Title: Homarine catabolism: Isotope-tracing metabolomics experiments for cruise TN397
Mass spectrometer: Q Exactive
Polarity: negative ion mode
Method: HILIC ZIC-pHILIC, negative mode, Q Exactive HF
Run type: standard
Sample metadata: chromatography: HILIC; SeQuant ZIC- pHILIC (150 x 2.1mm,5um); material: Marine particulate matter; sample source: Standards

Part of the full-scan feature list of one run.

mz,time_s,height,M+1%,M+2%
91.039,856,4.1e4,-,-
135.019,857,6.7e4,-,-
121.051,858,5.6e5,-,-
132.039,858,6.5e4,-,-
243.100,858,5.8e4,-,-
118.004,858,5.7e4,-,-
135.039,858,4.5e4,-,-
61.036,859,1.0e5,-,-
61.027,860,8.6e4,-,-
190.974,861,1.8e5,-,-
198.956,861,4.5e4,-,-
132.983,862,5.3e5,-,-
76.987,862,3.2e5,-,-
68.024,863,6.2e4,-,-
61.017,867,3.3e5,-,-
61.002,867,1.2e5,-,-
230.105,867,4.1e4,-,-
202.073,868,8.2e4,-,-
174.067,868,7.4e4,-,-
213.089,868,5.6e4,-,-
131.035,869,5.2e5,-,-
122.035,869,5.0e5,-,-
90.009,869,3.3e5,-,-
157.051,869,3.0e5,-,-
121.040,869,1.9e5,-,-
189.078,869,1.5e5,-,-
146.072,869,1.5e5,-,-
133.040,869,1.3e5,-,-
187.062,869,1.2e5,-,-
201.078,869,7.8e4,-,-
80.024,869,4.8e4,-,-
81.045,870,4.6e5,-,-
111.019,870,1.5e5,-,-
206.952,873,1.3e5,-,-
191.975,874,8.3e4,-,-
87.044,877,2.7e5,-,-
61.018,877,2.4e5,-,-
93.045,877,4.2e4,-,-
91.021,878,2.2e5,-,-
129.055,878,4.5e4,-,-
122.035,879,3.5e5,-,-
76.003,879,1.2e5,-,-
283.265,879,8.0e4,-,-
96.044,879,4.1e4,-,-
118.040,880,4.7e5,-,-
186.078,880,2.3e5,-,-
61.002,880,2.1e5,-,-
89.013,880,1.8e5,-,-
172.062,880,1.5e5,-,-
173.083,880,1.2e5,-,-
210.078,880,8.1e4,-,-
200.094,880,7.2e4,-,-
199.062,880,6.9e4,-,-
156.056,880,6.6e4,-,-
211.074,880,5.9e4,-,-
158.072,880,5.7e4,-,-
228.089,880,5.6e4,-,-
179.057,880,5.4e4,-,-
178.062,880,5.2e4,-,-
147.056,880,4.6e4,-,-
132.020,880,4.2e4,-,-
173.046,881,1.3e5,-,-
151.062,881,7.7e4,-,-
149.054,881,4.2e4,-,-
105.045,882,5.8e5,-,-
76.987,882,4.3e5,-,-
66.009,882,3.5e5,-,-
119.024,882,1.7e5,-,-
160.051,882,1.6e5,-,-
107.037,882,9.9e4,-,-
119.035,882,7.3e4,-,-
196.063,882,6.4e4,-,-
137.054,882,5.6e4,-,-
225.089,885,5.6e4,-,-
132.983,887,5.7e5,-,-
93.000,895,4.7e4,-,-
61.027,897,4.6e4,-,-
98.955,898,2.1e5,-,-
61.017,898,3.0e5,-,-
61.001,899,1.4e5,-,-
61.998,899,7.9e4,-,-
118.941,899,6.5e4,-,-
252.921,899,6.2e4,-,-
176.932,899,4.5e4,-,-
136.939,901,4.1e5,-,-
103.998,901,1.9e5,-,-
118.040,901,9.7e4,-,-
159.067,901,6.8e4,-,-
98.955,902,2.8e5,-,-
152.917,902,1.2e5,-,-
216.897,902,5.8e4,-,-
337.907,902,4.3e4,-,-
97.958,904,6.7e4,-,-
138.937,904,5.7e4,-,-
196.928,904,4.4e4,-,-
194.930,905,1.1e5,-,-
116.928,906,2.1e5,-,-
210.908,906,6.1e4,-,-
61.027,909,5.4e4,-,-
61.017,913,3.3e5,-,-
